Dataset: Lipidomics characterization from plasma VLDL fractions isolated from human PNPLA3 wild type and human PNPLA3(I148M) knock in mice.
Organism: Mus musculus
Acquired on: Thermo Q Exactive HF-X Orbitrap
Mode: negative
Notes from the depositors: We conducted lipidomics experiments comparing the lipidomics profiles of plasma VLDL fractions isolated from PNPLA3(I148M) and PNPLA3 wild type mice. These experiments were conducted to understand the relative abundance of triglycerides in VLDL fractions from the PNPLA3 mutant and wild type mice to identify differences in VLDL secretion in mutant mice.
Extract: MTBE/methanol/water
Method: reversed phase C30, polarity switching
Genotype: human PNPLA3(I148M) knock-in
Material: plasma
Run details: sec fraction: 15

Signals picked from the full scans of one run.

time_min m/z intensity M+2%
14.50 701.5854 8.0e4 -
14.50 342.0534 6.8e4 -
14.50 371.9020 6.6e4 -
14.50 216.1179 5.3e4 -
14.51 550.9452 8.7e4 -
14.51 527.4679 5.4e4 -
14.51 770.9624 5.3e4 -
14.52 1075.8867 7.3e4 -
14.52 344.0911 7.0e4 -
14.52 313.0468 6.7e4 -
14.54 248.8298 9.2e4 -
14.54 658.8199 8.5e4 -
14.54 369.1032 8.5e4 -
14.54 288.9363 7.3e4 -
14.54 358.0868 7.2e4 -
14.54 413.0910 7.0e4 -
14.55 582.8826 6.8e4 -
14.57 253.1449 8.9e4 -
14.57 209.9266 7.3e4 -
14.57 247.7941 7.3e4 -
14.57 616.8707 6.9e4 -
14.58 287.0694 9.5e4 -
14.58 814.6027 9.3e4 -
14.58 455.4115 8.7e4 -
14.58 540.9230 4.7e4 -
14.61 317.0969 7.1e4 -
14.61 762.6039 5.6e4 -
14.63 227.0281 6.4e4 -
14.64 766.5401 1.3e5 -
14.64 225.8970 1.1e5 -
14.64 280.0900 1.0e5 -
14.64 249.1199 9.7e4 -
14.64 735.5827 8.9e4 -
14.64 317.9655 7.0e4 -
14.64 357.1531 7.0e4 -
14.64 456.8981 6.3e4 -
14.66 259.9360 9.6e4 -
14.66 232.9319 8.5e4 -
14.66 455.1520 7.6e4 -
14.66 511.4745 5.0e4 -
14.67 248.7302 1.2e5 -
14.67 372.1273 9.8e4 -
14.67 353.9548 9.5e4 -
14.67 290.1195 7.9e4 -
14.67 292.0905 5.4e4 -
14.70 300.0816 8.0e4 -
14.70 814.6010 6.4e4 -
14.70 411.3853 6.3e4 -
14.72 498.7850 1.9e5 -
14.72 562.8744 1.7e5 -
14.72 248.9371 1.2e5 -
14.72 247.9834 7.8e4 -
14.72 208.0494 6.7e4 -
14.72 756.9457 6.6e4 -
14.73 249.9636 1.4e5 -
14.73 709.6468 6.5e4 -
14.75 446.9064 1.4e5 -
14.75 482.9577 9.3e4 -
14.75 582.8817 8.4e4 -
14.76 239.9029 7.0e4 -
14.76 235.9332 6.9e4 -
14.76 301.1152 6.3e4 -
14.77 208.0726 9.4e4 -
14.77 301.5270 7.2e4 -
14.77 278.1111 6.0e4 -
14.79 500.7855 7.7e4 -
14.79 770.9606 6.9e4 -
14.80 250.9806 1.4e5 -
14.80 224.9799 1.3e5 -
14.80 200.9191 1.0e5 -
14.80 210.8838 9.8e4 -
14.80 209.9265 5.0e4 -
14.82 314.9095 7.9e4 -
14.83 237.0757 8.5e4 -
14.83 507.2075 7.4e4 -
14.83 306.9194 7.3e4 -
14.83 329.1584 6.9e4 -
14.83 249.2184 5.9e4 -
14.85 203.0206 1.3e5 -
14.85 219.0984 6.5e4 -
14.87 742.5403 1.3e5 -
14.88 393.9435 5.4e4 -
14.89 249.9638 1.5e5 -
14.91 250.1605 1.1e5 -
14.91 248.8313 1.1e5 -
14.91 287.0988 1.1e5 -
14.91 471.9434 7.2e4 -
14.92 247.7941 7.8e4 -
14.92 218.0781 7.1e4 -
14.94 762.6025 7.9e4 -
14.94 550.9451 7.1e4 -
14.94 212.9647 6.6e4 -
14.94 540.9242 5.7e4 -
14.95 534.9314 7.1e4 -
14.97 466.9451 5.7e4 -
14.98 249.9639 1.4e5 -
14.98 527.4671 5.7e4 -
14.98 294.1796 5.1e4 -
15.00 248.8266 8.8e4 -
15.00 659.4674 7.0e4 -
15.00 536.8640 6.1e4 -
15.00 225.8969 5.1e4 -
15.01 455.1519 6.3e4 -
15.01 719.5863 5.7e4 -
15.03 350.8676 1.5e5 -
15.03 216.1181 5.7e4 -
15.06 224.9834 1.1e5 -
15.06 228.9054 6.7e4 -
15.06 455.4112 5.0e4 -
15.07 278.1109 7.9e4 -
15.07 610.8426 7.4e4 -
15.07 203.0600 4.6e4 -
15.09 248.7295 1.1e5 -
15.09 249.2140 1.0e5 -
15.09 640.8105 8.3e4 -
15.09 492.8564 6.0e4 -
15.10 249.0098 1.5e5 -
15.10 731.6232 6.4e4 -
15.12 262.9897 8.8e4 -
15.12 550.9450 8.4e4 -
15.12 231.0483 7.1e4 -
15.13 756.9456 7.8e4 -
15.13 507.2074 7.1e4 -
15.13 1095.8547 6.5e4 -
15.13 638.8134 5.9e4 -
15.15 248.9371 1.4e5 -
15.15 249.9637 1.3e5 -
15.15 287.0694 1.0e5 -
15.15 624.8600 1.0e5 -
15.15 709.6472 8.9e4 -
15.15 247.7947 7.6e4 -
15.15 658.8189 6.5e4 -
15.15 301.5246 6.2e4 -
15.16 224.9808 1.3e5 -
15.16 362.9413 1.1e5 -
15.16 249.1180 9.7e4 -
15.18 495.4789 7.6e4 -
15.18 355.0872 6.5e4 -
15.18 602.8541 6.0e4 -
15.19 236.9296 1.2e5 -
15.19 562.8742 9.6e4 -
15.19 372.1272 8.4e4 -
15.19 471.9429 5.7e4 -
15.19 209.1541 5.6e4 -
15.21 652.8287 7.6e4 -
15.22 300.0816 8.4e4 -
15.22 219.0984 6.9e4 -
15.22 227.0281 6.0e4 -
15.23 770.9610 6.9e4 -
15.23 458.8948 5.8e4 -
15.25 527.4669 7.5e4 -
15.25 642.8068 7.4e4 -
15.25 590.8984 7.1e4 -
15.25 616.8702 6.5e4 -
15.25 216.1179 5.5e4 -
15.28 756.9459 6.6e4 -
15.29 249.0143 9.3e4 -
15.31 239.9028 7.3e4 -
15.31 550.8809 7.1e4 -
15.31 260.9161 6.8e4 -
15.31 235.9192 6.5e4 -
15.32 249.9638 1.3e5 -
15.34 248.8295 9.0e4 -
15.34 640.8103 6.7e4 -
15.34 301.5258 6.7e4 -
15.34 339.9046 6.6e4 -
15.34 610.8430 6.2e4 -
15.35 290.1195 8.9e4 -
15.35 278.1111 6.9e4 -
15.35 212.9649 6.8e4 -
15.35 238.0078 6.4e4 -
15.37 568.8929 1.1e5 -
15.38 245.9890 8.0e4 -
15.40 483.4427 1.2e5 -
15.40 346.9973 8.3e4 -
15.40 582.8821 7.2e4 -
15.40 414.9845 4.9e4 -
15.43 249.9636 1.1e5 -
15.43 208.0726 8.7e4 -
15.43 719.5867 6.5e4 -
15.43 292.0901 6.2e4 -
15.44 369.1030 9.1e4 -
15.44 731.6226 7.9e4 -
15.44 372.1271 7.5e4 -
15.46 736.5860 5.8e4 -
15.47 218.0781 8.2e4 -
15.47 527.4667 8.2e4 -
15.47 509.4940 5.9e4 -
15.47 209.1542 5.5e4 -
15.48 249.9639 1.5e5 -
15.48 355.0874 1.3e5 -
15.48 237.0757 8.4e4 -
15.48 219.0984 4.5e4 -
15.50 285.9091 1.1e5 -
15.50 568.8929 7.9e4 -
15.50 306.9192 6.9e4 -
15.50 231.1102 6.4e4 -
15.50 227.0280 5.9e4 -
15.50 203.0600 5.4e4 -
15.50 534.9303 4.8e4 -
15.50 486.9516 4.6e4 -
15.51 248.9369 1.8e5 -
15.51 350.8677 1.3e5 -
15.51 238.0078 8.9e4 -
15.51 562.8749 8.3e4 -
15.51 236.1058 7.9e4 -
15.51 225.8970 6.4e4 -
15.53 709.6477 9.3e4 -
15.53 482.9578 8.4e4 -
15.53 582.9085 8.3e4 -
15.53 325.1845 8.0e4 -
15.53 230.0415 7.4e4 -
15.53 688.9578 7.0e4 -
15.54 300.0815 8.9e4 -
15.56 249.0234 1.6e5 -
15.56 471.9431 7.4e4 -
15.56 457.1664 5.6e4 -
15.56 690.9556 5.0e4 -
15.57 920.9524 8.4e4 -
15.57 393.9433 6.1e4 -
15.57 231.0486 5.6e4 -
15.60 280.0900 8.5e4 -
15.60 329.1584 6.8e4 -
15.60 427.1565 6.4e4 -
15.60 415.9247 4.9e4 -
15.62 312.9112 1.2e5 -
15.62 346.9974 8.1e4 -
15.62 249.2195 6.8e4 -
15.63 484.9549 7.7e4 -
15.63 369.1031 7.1e4 -
15.65 756.9453 8.2e4 -
15.65 371.9016 6.6e4 -
15.65 770.9620 6.4e4 -
15.66 500.9066 5.9e4 -
15.69 235.9191 8.2e4 -
15.71 585.9092 5.2e4 -
15.72 248.8300 9.6e4 -
15.72 762.6023 6.7e4 -
15.74 249.9639 1.6e5 -
15.74 753.5774 6.3e4 -
15.75 224.9827 1.3e5 -
15.75 339.9048 7.0e4 -
15.76 425.4007 7.8e4 -
15.78 248.9373 1.4e5 -
15.78 652.8291 9.4e4 -
15.81 701.5846 8.2e4 -
15.81 731.6230 6.6e4 -
15.82 685.5899 1.2e5 -
15.82 315.0819 6.7e4 -
15.82 372.1274 6.7e4 -
15.82 219.0985 6.4e4 -
15.84 247.7945 7.5e4 -
15.84 455.1519 6.6e4 -
15.85 550.8804 1.0e5 -
15.85 278.1110 8.5e4 -
15.85 762.6021 7.8e4 -
15.85 832.6093 7.4e4 -
15.85 634.8812 6.4e4 -
15.87 249.9635 1.6e5 -
15.87 216.1177 7.8e4 -
15.87 227.0280 7.4e4 -
15.87 230.0975 6.9e4 -
15.87 203.0601 6.0e4 -
15.88 224.9780 1.4e5 -
15.88 262.9896 9.3e4 -
15.88 208.0494 5.5e4 -
15.90 500.9067 9.7e4 -
15.90 552.9427 8.5e4 -
15.90 239.9029 8.4e4 -
15.90 249.1171 8.1e4 -
15.90 237.0757 8.0e4 -
15.90 414.1246 7.8e4 -
15.90 466.9451 6.1e4 -
15.90 209.1542 5.9e4 -
15.91 259.9360 1.3e5 -
15.91 568.8931 1.1e5 -
15.91 576.8824 8.7e4 -
15.91 550.9450 8.3e4 -
15.91 514.9216 7.1e4 -
15.91 458.8951 6.9e4 -
15.93 249.9639 1.3e5 -
15.93 358.0869 7.2e4 -
15.93 499.4362 6.9e4 -
15.93 472.9363 6.6e4 -
15.93 301.1153 6.3e4 -
15.94 640.8102 7.2e4 -
15.94 743.5957 6.0e4 -
15.94 357.1530 5.6e4 -
15.96 346.9975 8.1e4 -
15.96 1029.8715 7.0e4 -
15.96 231.0486 6.3e4 -
15.97 582.9090 9.2e4 -
15.97 536.8640 8.6e4 -
15.99 540.8579 8.6e4 -
15.99 610.8425 8.6e4 -
16.00 339.9042 7.4e4 -
16.00 301.5255 6.1e4 -
16.00 411.3847 4.7e4 -
16.02 236.9296 1.5e5 -
16.02 230.0977 8.2e4 -
16.03 352.8544 1.4e5 -
16.03 562.8746 1.3e5 -
16.03 245.9891 6.2e4 -
16.03 209.9266 6.0e4 -
16.05 249.0093 1.6e5 -
16.06 350.8676 1.6e5 -
16.07 814.6017 8.6e4 -
16.07 756.9462 6.8e4 -
16.07 227.0281 6.4e4 -
16.07 306.9193 6.0e4 -
16.09 249.9639 1.3e5 -
16.09 357.1153 9.7e4 -
16.09 262.9896 9.0e4 -
16.09 658.8199 7.6e4 -
16.10 425.4005 7.8e4 -
16.10 582.8823 7.6e4 -
16.14 609.5587 8.7e4 -
16.14 325.9560 5.1e4 -
16.14 208.0494 4.9e4 -
16.15 248.8293 1.2e5 -
16.15 624.8597 1.0e5 -
16.15 602.8526 5.8e4 -
16.15 590.8972 5.7e4 -
16.16 677.5459 9.0e4 -
16.16 652.8290 7.7e4 -
16.16 216.1178 6.3e4 -
16.18 690.9563 8.1e4 -
16.18 292.0902 6.5e4 -
16.19 372.1276 8.6e4 -
16.19 300.0818 7.8e4 -
16.22 414.1249 7.9e4 -
16.22 582.9089 7.5e4 -
16.24 552.9422 7.8e4 -
16.24 709.6474 7.5e4 -
16.24 642.8072 7.3e4 -
16.24 386.1306 6.6e4 -
16.25 227.0280 6.6e4 -
16.27 357.1154 1.1e5 -
16.28 219.0984 7.9e4 -
16.28 439.8893 5.8e4 -
16.28 266.9099 5.6e4 -
16.30 231.1101 7.5e4 -
16.30 636.8767 5.2e4 -
16.31 701.5850 6.7e4 -
16.33 371.9016 1.4e5 -
16.33 228.9055 1.4e5 -
16.33 225.8970 1.4e5 -
16.33 390.8709 9.9e4 -
16.33 259.9359 8.9e4 -
16.33 247.9833 7.6e4 -
16.34 350.8675 1.6e5 -
16.34 312.9112 1.6e5 -
16.34 250.9807 1.3e5 -
16.34 232.9320 1.2e5 -
16.34 285.9092 1.1e5 -
16.36 552.9428 8.5e4 -
16.36 455.1517 6.5e4 -
16.37 482.9576 8.5e4 -
16.37 500.9062 7.0e4 -
16.39 840.9461 8.0e4 -
16.39 245.9891 7.2e4 -
16.39 313.0465 5.8e4 -
16.39 413.0909 5.5e4 -
16.40 287.0695 9.9e4 -
16.40 539.5047 8.4e4 -
16.40 278.1111 6.6e4 -
16.43 329.1586 8.3e4 -
16.43 230.0415 8.1e4 -
16.43 471.9434 8.0e4 -
16.43 758.9422 7.9e4 -
16.45 224.9819 1.5e5 -
16.45 610.8429 6.7e4 -
16.45 253.0894 6.1e4 -
16.46 292.0907 5.0e4 -
16.48 688.9582 1.2e5 -
16.48 719.5871 9.3e4 -
16.48 208.0495 7.5e4 -
16.48 535.9354 5.2e4 -
16.49 249.0097 1.3e5 -
16.51 358.0872 6.9e4 -
16.51 209.1542 5.8e4 -
16.52 249.2143 9.8e4 -
16.52 231.0485 8.3e4 -
16.52 218.0781 7.9e4 -
16.52 334.8981 5.9e4 -
16.55 249.9639 1.7e5 -
16.55 249.1166 8.1e4 -
16.55 344.0910 7.9e4 -
16.55 247.9836 6.2e4 -
16.55 219.0985 6.1e4 -
16.57 582.8818 8.0e4 -
16.57 640.8104 6.7e4 -
16.58 249.1201 8.7e4 -
16.58 539.5053 8.1e4 -
16.59 300.0814 8.2e4 -
16.59 497.4588 6.6e4 -
16.61 232.9319 1.0e5 -
16.61 288.9366 7.2e4 -
16.62 484.9548 7.0e4 -
16.62 690.9562 6.4e4 -
